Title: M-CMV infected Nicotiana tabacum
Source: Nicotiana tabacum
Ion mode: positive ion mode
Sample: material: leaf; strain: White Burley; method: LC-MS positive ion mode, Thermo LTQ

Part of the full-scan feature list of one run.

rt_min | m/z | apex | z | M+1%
4.64 | 273.3 | 1.3e4 | - | -
4.64 | 464.2 | 1.2e4 | - | -
4.64 | 563.2 | 1.2e4 | - | -
4.64 | 487.5 | 1.1e4 | - | -
4.65 | 325.3 | 2.0e4 | - | -
4.65 | 320.3 | 1.7e4 | - | -
4.65 | 261.2 | 1.3e4 | - | -
4.66 | 501.6 | 3.1e4 | - | -
4.66 | 256.2 | 2.4e4 | - | -
4.66 | 86.3 | 2.1e4 | - | -
4.66 | 400.3 | 1.3e4 | - | -
4.66 | 257.2 | 1.2e4 | - | -
4.66 | 339.3 | 1.1e4 | - | -
4.67 | 333.2 | 6.0e4 | 1 | 33
4.67 | 316.3 | 5.3e4 | 1 | 32
4.67 | 337.3 | 5.0e4 | - | -
4.67 | 734.5 | 1.7e4 | - | -
4.67 | 270.3 | 1.6e4 | - | -
4.67 | 538.3 | 1.3e4 | - | -
4.67 | 580.2 | 1.1e4 | - | -
4.67 | 677.4 | 1.1e4 | - | -
4.68 | 268.3 | 6.5e4 | - | -
4.68 | 330.3 | 5.0e4 | - | -
4.68 | 313.4 | 3.8e4 | - | -
4.68 | 269.3 | 3.5e4 | - | -
4.68 | 431.4 | 2.4e4 | - | -
4.68 | 358.3 | 1.2e4 | - | -
4.68 | 267.2 | 1.2e4 | - | -
4.68 | 404.3 | 1.7e4 | - | -
4.68 | 284.3 | 1.1e4 | - | -
4.69 | 466.4 | 2.7e4 | - | -
4.70 | 293.2 | 6.1e4 | - | -
4.70 | 441.3 | 4.3e4 | - | -
4.70 | 471.4 | 1.8e4 | - | -
4.70 | 472.4 | 1.2e4 | - | -
4.70 | 390.4 | 2.7e4 | - | -
4.70 | 174.1 | 1.8e4 | - | -
4.70 | 118.1 | 1.7e4 | - | -
4.70 | 412.4 | 1.6e4 | - | -
4.70 | 107.0 | 1.2e4 | - | -
4.71 | 235.2 | 4.5e4 | - | -
4.71 | 389.4 | 2.8e4 | - | -
4.71 | 105.2 | 2.4e4 | - | -
4.71 | 479.4 | 1.8e4 | - | -
4.71 | 411.4 | 1.8e4 | - | -
4.71 | 413.4 | 1.7e4 | - | -
4.71 | 474.4 | 1.2e4 | - | -
4.71 | 260.2 | 1.1e4 | - | -
4.72 | 245.2 | 1.7e4 | - | -
4.72 | 236.2 | 1.4e4 | - | -
4.72 | 669.6 | 1.3e4 | 1 | 69
4.72 | 350.3 | 1.2e4 | - | -
4.73 | 223.1 | 4.3e4 | - | -
4.73 | 366.3 | 1.5e4 | - | -
4.73 | 258.2 | 1.3e4 | - | -
4.73 | 222.2 | 1.1e4 | - | -
4.74 | 373.4 | 5.5e4 | - | -
4.74 | 234.2 | 4.5e4 | - | -
4.74 | 368.3 | 4.2e4 | - | -
4.74 | 339.5 | 4.0e4 | - | -
4.74 | 351.2 | 2.8e4 | - | -
4.74 | 333.3 | 2.8e4 | - | -
4.74 | 365.3 | 2.5e4 | - | -
4.74 | 239.2 | 2.2e4 | - | -
4.74 | 364.4 | 1.8e4 | - | -
4.74 | 883.2 | 1.3e4 | - | -
4.74 | 540.4 | 1.2e4 | - | -
4.74 | 437.3 | 2.6e4 | - | -
4.74 | 353.3 | 1.5e4 | - | -
4.74 | 345.3 | 1.4e4 | - | -
4.74 | 545.6 | 1.4e4 | - | -
4.74 | 403.4 | 1.3e4 | - | -
4.74 | 579.0 | 1.1e4 | - | -
4.75 | 315.3 | 6.3e4 | - | -
4.75 | 287.2 | 6.2e4 | - | -
4.75 | 588.3 | 3.9e4 | 1 | 37
4.75 | 300.3 | 3.5e4 | - | -
4.75 | 326.1 | 2.6e4 | - | -
4.75 | 593.6 | 2.3e4 | - | -
4.75 | 310.3 | 2.1e4 | - | -
4.75 | 575.3 | 2.0e4 | - | -
4.75 | 527.4 | 1.8e4 | - | -
4.75 | 587.4 | 1.7e4 | - | -
4.75 | 446.4 | 1.7e4 | - | -
4.75 | 506.5 | 1.5e4 | - | -
4.75 | 734.4 | 1.5e4 | - | -
4.75 | 687.5 | 1.5e4 | - | -
4.75 | 617.5 | 1.4e4 | - | -
4.75 | 539.5 | 1.4e4 | - | -
4.75 | 449.5 | 1.4e4 | - | -
4.75 | 558.5 | 1.3e4 | - | -
4.75 | 563.5 | 1.2e4 | - | -
4.75 | 532.4 | 1.1e4 | - | -
4.76 | 86.3 | 2.6e4 | - | -
4.76 | 307.3 | 1.9e4 | - | -
4.76 | 956.9 | 1.5e4 | - | -
4.76 | 292.3 | 1.1e4 | - | -
4.77 | 804.8 | 6.0e4 | - | -
4.77 | 216.1 | 4.9e4 | - | -
4.77 | 221.2 | 3.1e4 | - | -
